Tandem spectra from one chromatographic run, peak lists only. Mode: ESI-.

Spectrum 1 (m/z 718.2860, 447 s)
strong (>30%): 700.2637 718.2894
medium (5-30%): 322.0404 581.2185 599.2253 682.2687
weak (<5%): 323.0448 337.1618 346.0592 391.1550 453.2186 456.1879 474.2012 483.2151 492.1736 492.2079 536.1810 536.2037 536.2233 600.2163 600.2335 638.2158 638.2584 656.2752 674.2546 683.2527 701.2828 716.0129

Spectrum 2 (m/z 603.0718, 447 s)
strong (>30%): 380.0083 603.0735
medium (5-30%): 78.9589 158.9212 176.9360 282.0401 362.0006 381.9776

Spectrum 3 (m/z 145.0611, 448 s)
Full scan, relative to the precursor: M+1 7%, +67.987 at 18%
strong (>30%): 60.9924 71.0126

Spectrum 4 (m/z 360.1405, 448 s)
strong (>30%): 78.9589
medium (5-30%): 96.0068 96.9688 102.0580 115.0029 126.0576 128.0342 134.0463 138.9763 146.0461 150.9844 152.0689 166.0893 196.0632 210.9971 212.9631 281.1087 325.1038 346.0513
weak (<5%): 74.0218 82.0298 88.0384 107.0345 109.0192 110.0560 115.0104 116.0737 132.0253

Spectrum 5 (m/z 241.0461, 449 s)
strong (>30%): 66.0385 74.0242 78.9614 123.0546 125.0374
medium (5-30%): 96.9702 116.9245

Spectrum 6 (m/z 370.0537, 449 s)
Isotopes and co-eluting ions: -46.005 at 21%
strong (>30%): 78.9589 96.9702 370.0546
medium (5-30%): 138.9829
weak (<5%): 150.9775 154.0681 210.9951

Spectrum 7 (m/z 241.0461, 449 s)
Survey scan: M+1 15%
strong (>30%): 66.0362 78.9601 96.9729 123.0592 125.0342

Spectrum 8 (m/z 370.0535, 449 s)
strong (>30%): 78.9589 370.0490
medium (5-30%): 96.9702 171.0054
weak (<5%): 212.9630

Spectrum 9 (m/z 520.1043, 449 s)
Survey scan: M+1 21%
strong (>30%): 78.9576 96.9702 171.0035 210.9970 229.0087
medium (5-30%): 138.9845

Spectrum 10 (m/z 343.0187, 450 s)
strong (>30%): 78.9626 171.0090
medium (5-30%): 212.9589
weak (<5%): 96.9702

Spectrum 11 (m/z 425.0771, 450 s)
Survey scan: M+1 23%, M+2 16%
strong (>30%): 78.9601 143.0457 153.0651 197.0579
medium (5-30%): 74.0229 99.0610 100.0016 105.9946 134.0528 169.0559 171.0789 196.0257 212.9589 215.0638 225.0517 249.0581 272.0883 304.0256 389.0068
weak (<5%): 41.9960 96.9674 118.9770 125.0295 128.0293 138.0435 151.0482 154.0698 155.0830

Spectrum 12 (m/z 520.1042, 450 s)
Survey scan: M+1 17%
strong (>30%): 96.9688 211.0011 229.0130
medium (5-30%): 78.9589 138.9812 339.0762
weak (<5%): 123.0529 155.0428 185.0507 185.0622 219.0405 230.0113 305.0923 395.0830

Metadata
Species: Homo sapiens
Instrument: ABI Sciex 6600 TripleTOF
Study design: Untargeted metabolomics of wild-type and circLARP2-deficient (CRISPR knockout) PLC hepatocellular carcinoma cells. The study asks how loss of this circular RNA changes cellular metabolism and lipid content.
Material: Cultured cells
Strain: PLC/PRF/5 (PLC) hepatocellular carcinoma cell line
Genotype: circLARP2 knockout
Sample: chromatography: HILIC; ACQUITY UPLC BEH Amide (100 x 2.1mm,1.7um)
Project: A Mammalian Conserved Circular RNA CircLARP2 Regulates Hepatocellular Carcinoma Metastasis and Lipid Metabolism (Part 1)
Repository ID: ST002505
